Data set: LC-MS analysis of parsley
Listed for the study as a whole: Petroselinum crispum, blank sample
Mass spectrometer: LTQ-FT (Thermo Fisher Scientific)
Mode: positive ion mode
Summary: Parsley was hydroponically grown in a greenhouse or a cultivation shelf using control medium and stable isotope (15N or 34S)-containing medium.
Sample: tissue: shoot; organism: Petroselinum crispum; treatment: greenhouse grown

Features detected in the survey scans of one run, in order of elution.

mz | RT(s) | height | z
613.915 | 577 | 7.2e4 | -
409.279 | 577 | 4.0e4 | -
502.297 | 577 | 3.2e4 | -
425.952 | 577 | 2.6e4 | -
151.035 | 579 | 7.6e4 | -
241.999 | 581 | 1.3e5 | -
480.455 | 581 | 1.1e5 | -
213.018 | 581 | 1.0e5 | -
526.186 | 581 | 6.3e4 | -
423.954 | 581 | 5.6e4 | -
334.863 | 581 | 5.2e4 | -
1004.536 | 581 | 4.2e4 | -
526.174 | 581 | 3.2e4 | -
185.023 | 581 | 3.2e4 | -
613.874 | 581 | 3.1e4 | -
526.201 | 583 | 1.3e5 | -
613.897 | 583 | 1.0e5 | -
480.443 | 583 | 8.7e4 | -
526.194 | 583 | 7.5e4 | -
442.015 | 583 | 7.4e4 | -
552.506 | 583 | 7.2e4 | -
1104.987 | 583 | 7.0e4 | -
613.888 | 583 | 6.1e4 | -
334.859 | 583 | 5.0e4 | -
283.026 | 583 | 4.2e4 | -
315.726 | 583 | 3.9e4 | -
243.000 | 583 | 2.6e4 | -
552.514 | 585 | 6.8e4 | -
409.275 | 585 | 6.0e4 | -
356.466 | 585 | 5.9e4 | -
467.927 | 585 | 3.2e4 | -
218.983 | 585 | 2.6e4 | -
690.649 | 586 | 8.2e4 | -
267.013 | 586 | 7.9e4 | -
243.997 | 586 | 4.9e4 | -
789.275 | 586 | 2.9e4 | -
553.912 | 586 | 2.9e4 | -
192.061 | 588 | 7.0e4 | -
381.059 | 588 | 6.1e4 | -
439.931 | 588 | 5.8e4 | -
